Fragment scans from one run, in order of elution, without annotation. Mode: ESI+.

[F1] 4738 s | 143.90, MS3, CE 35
major (>50%): m/z 126.0070
minor (<15%): m/z 122.1275

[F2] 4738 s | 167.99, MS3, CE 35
major (>50%): m/z 125.9796
moderate (15-50%): m/z 110.0260 / 138.0164 / 149.8893
minor (<15%): m/z 79.7779 / 80.7208 / 98.7717 / 109.1839 / 126.9249 / 140.1752

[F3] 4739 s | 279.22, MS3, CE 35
major (>50%): m/z 261.2134
moderate (15-50%): m/z 94.9895 / 195.0171 / 221.3489 / 243.1030
minor (<15%): m/z 92.9334 / 96.9634 / 98.9564 / 123.0647 / 133.1807 / 135.1617 / 137.1677 / 144.9620 / 146.5078 / 149.2911 / 155.1752 / 157.0859 / 160.9309 / 162.8169 / 165.2498 / 167.1718 / 169.1594 / 171.1192 / 172.8946 / 177.2402 / 182.9725 / 187.4486 / 193.1580 / 200.2267 / 201.3023 / 203.1482 / 205.1239 / 218.9184 / 233.2060 / 237.2833

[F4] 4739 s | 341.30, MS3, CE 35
major (>50%): m/z 323.3225
minor (<15%): m/z 148.8636 / 161.0556 / 191.3229 / 203.0951 / 216.9914 / 239.2426 / 245.4039 / 259.4767 / 299.0444 / 305.0914

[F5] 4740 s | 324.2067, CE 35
major (>50%): m/z 268.1322
minor (<15%): m/z 212.1998

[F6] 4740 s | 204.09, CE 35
major (>50%): m/z 125.9925 / 143.9033 / 167.9391
moderate (15-50%): m/z 113.9226 / 137.9462 / 186.0839
minor (<15%): m/z 84.9688 / 96.0164 / 108.9606 / 126.9749 / 144.9828 / 149.9986 / 155.9403 / 162.0568

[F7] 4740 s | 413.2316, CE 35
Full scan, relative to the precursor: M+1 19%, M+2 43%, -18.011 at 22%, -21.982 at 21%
major (>50%): m/z 395.1969
moderate (15-50%): m/z 241.0541 / 301.3735 / 319.3518 / 377.4610
minor (<15%): m/z 163.2142 / 174.0081 / 193.0413 / 199.0572 / 210.8215 / 213.2069 / 214.8629 / 227.1375 / 239.1233 / 243.1374 / 257.1420 / 265.0137 / 269.1844 / 270.9855 / 284.2410 / 285.2970 / 291.2896 / 298.2416 / 305.1534 / 311.2899 / 323.3985 / 325.3158 / 327.2210 / 334.9146 / 353.2452 / 354.3529 / 367.4162 / 375.0747 / 385.1797 / 390.6921 / 396.1242

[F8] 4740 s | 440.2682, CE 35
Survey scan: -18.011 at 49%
major (>50%): m/z 422.3149
moderate (15-50%): m/z 269.1606 / 279.2879 / 314.6699 / 379.9651 / 387.4279 / 425.1942
minor (<15%): m/z 217.9876 / 349.1551 / 391.4536

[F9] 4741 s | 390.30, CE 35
major (>50%): m/z 341.3300
moderate (15-50%): m/z 359.0655
minor (<15%): m/z 323.2836 / 355.0008 / 372.4234

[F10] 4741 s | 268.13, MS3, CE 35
major (>50%): m/z 212.0632
minor (<15%): m/z 252.0357

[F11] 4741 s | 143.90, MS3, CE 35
major (>50%): m/z 125.9726
minor (<15%): m/z 97.8941

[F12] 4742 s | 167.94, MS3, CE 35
major (>50%): m/z 109.9566 / 126.0114 / 149.9580
minor (<15%): m/z 97.9982 / 98.8663 / 107.9794 / 122.0723 / 125.0029 / 126.9498 / 137.8916 / 140.0725

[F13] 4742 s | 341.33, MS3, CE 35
major (>50%): m/z 323.3575
minor (<15%): m/z 135.0421 / 147.1520 / 165.0812 / 217.1663 / 231.2278 / 247.5610

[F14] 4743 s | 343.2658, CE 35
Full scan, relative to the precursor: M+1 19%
major (>50%): m/z 325.3676
minor (<15%): m/z 247.3106 / 307.2562

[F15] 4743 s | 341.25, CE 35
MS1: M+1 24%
major (>50%): m/z 323.2787
minor (<15%): m/z 135.0934 / 149.1381 / 247.2874 / 305.2972

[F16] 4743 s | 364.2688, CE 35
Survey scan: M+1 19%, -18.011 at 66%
major (>50%): m/z 305.2027 / 346.0900 / 347.2166
moderate (15-50%): m/z 136.9804 / 153.0125 / 179.1232 / 203.2010 / 237.1413 / 319.8546
minor (<15%): m/z 109.0856 / 112.8552 / 115.0759 / 122.9367 / 125.0015 / 134.9182 / 151.0132 / 155.0967 / 157.2026 / 161.0433 / 169.0415 / 184.9838 / 205.1935 / 224.0812 / 225.2157 / 233.1391 / 241.2174 / 269.0734 / 280.8763 / 292.2256 / 295.0081 / 297.0146 / 311.0530 / 318.9413 / 322.9153 / 329.0530 / 332.7466

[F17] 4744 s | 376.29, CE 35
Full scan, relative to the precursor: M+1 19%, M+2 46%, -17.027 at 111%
major (>50%): m/z 279.1849 / 341.1696 / 359.1389
moderate (15-50%): m/z 206.8125 / 253.0413 / 327.1155
minor (<15%): m/z 291.0317 / 331.1883 / 345.1457 / 358.3186

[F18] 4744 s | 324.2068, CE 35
major (>50%): m/z 268.2407
minor (<15%): m/z 212.0287

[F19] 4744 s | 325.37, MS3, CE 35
major (>50%): m/z 307.2864
moderate (15-50%): m/z 196.8639 / 247.2385
minor (<15%): m/z 94.9058 / 108.9944 / 123.1427 / 135.1040 / 141.0008 / 143.0201 / 155.0552 / 156.7841 / 158.8885 / 165.2719 / 167.1116 / 169.0298 / 171.1565 / 172.8497 / 182.9406 / 187.0271 / 201.0447 / 206.6465 / 223.0038 / 225.2209 / 229.0346 / 237.3551 / 244.9929 / 251.1631 / 255.1514 / 269.3239 / 307.9769

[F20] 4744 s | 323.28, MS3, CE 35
major (>50%): m/z 245.2375 / 305.2429
moderate (15-50%): m/z 132.9532 / 169.0269 / 199.1002 / 205.1770 / 247.2010 / 251.0743 / 267.1349 / 287.3163
minor (<15%): m/z 105.1498 / 117.1557 / 129.0468 / 131.2145 / 135.0967 / 148.8981 / 152.9776 / 154.9010 / 157.0409 / 163.2568 / 171.1797 / 173.1111 / 179.1226 / 183.1918 / 185.2402 / 189.3344 / 195.0184 / 200.8864 / 211.1816 / 213.1581 / 217.3674 / 226.8350 / 253.2461 / 263.2030 / 281.1406 / 295.1636

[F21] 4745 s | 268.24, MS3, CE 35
major (>50%): m/z 212.0819
minor (<15%): m/z 119.9852 / 184.2018 / 252.2663

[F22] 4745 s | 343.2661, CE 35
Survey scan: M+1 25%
major (>50%): m/z 325.3353
minor (<15%): m/z 307.2332

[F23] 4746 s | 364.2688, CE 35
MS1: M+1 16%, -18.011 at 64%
major (>50%): m/z 345.9412 / 347.0042
moderate (15-50%): m/z 273.7392 / 305.0883 / 332.9670
minor (<15%): m/z 119.1100 / 129.1500 / 136.9205 / 141.0265 / 142.9063 / 146.9949 / 149.0403 / 157.0239 / 158.8473 / 180.9832 / 189.2395 / 195.2231 / 197.1351 / 200.0650 / 203.1418 / 210.9916 / 217.2111 / 234.2148 / 244.9127 / 295.2289 / 297.3609 / 323.1840 / 328.8762

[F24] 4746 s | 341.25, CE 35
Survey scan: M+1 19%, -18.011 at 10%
major (>50%): m/z 323.2379
minor (<15%): m/z 135.1191 / 230.9941 / 247.2668 / 305.2831

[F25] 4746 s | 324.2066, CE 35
major (>50%): m/z 268.2299
minor (<15%): m/z 212.1371

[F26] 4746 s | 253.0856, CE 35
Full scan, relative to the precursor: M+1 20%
major (>50%): m/z 151.0116 / 235.1094
minor (<15%): m/z 118.9468 / 123.1291 / 128.9988 / 137.1015 / 147.1580 / 170.0833 / 174.7991 / 182.0705 / 192.9763 / 196.9934 / 209.0836 / 217.0847 / 225.0488 / 237.9988

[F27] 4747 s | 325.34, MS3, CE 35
major (>50%): m/z 307.3196
moderate (15-50%): m/z 247.3332
minor (<15%): m/z 94.8388 / 109.1223 / 114.9135 / 122.8688 / 128.9436 / 135.0196 / 142.9832 / 150.9301 / 155.1144 / 157.0553 / 165.1322 / 167.0649 / 169.0325 / 170.9937 / 183.1086 / 185.1537 / 197.1473 / 211.1154 / 225.0150 / 243.1505 / 251.3151 / 265.2687 / 283.4158 / 289.2246

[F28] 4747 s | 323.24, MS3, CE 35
major (>50%): m/z 305.2393
moderate (15-50%): m/z 169.0851 / 183.1063 / 245.2582 / 247.3389 / 281.1811 / 295.2192
minor (<15%): m/z 121.0698 / 129.0611 / 135.0649 / 141.0622 / 143.0156 / 147.1857 / 154.9719 / 157.1896 / 160.5290 / 163.1120 / 166.6576 / 171.0640 / 179.0665 / 189.1237 / 197.2697 / 211.3340 / 213.1897 / 215.1398 / 223.1213 / 225.0976 / 227.2609 / 237.3509 / 241.2166 / 253.0985 / 263.0177 / 267.2655 / 277.1612 / 278.8755 / 287.4055

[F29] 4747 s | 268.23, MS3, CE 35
major (>50%): m/z 212.1076
minor (<15%): m/z 252.0995

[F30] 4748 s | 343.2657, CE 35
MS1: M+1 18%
major (>50%): m/z 325.2859

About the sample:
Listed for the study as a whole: food metagenome, blank sample
MS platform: LTQ-FT (Thermo Fisher Scientific)
This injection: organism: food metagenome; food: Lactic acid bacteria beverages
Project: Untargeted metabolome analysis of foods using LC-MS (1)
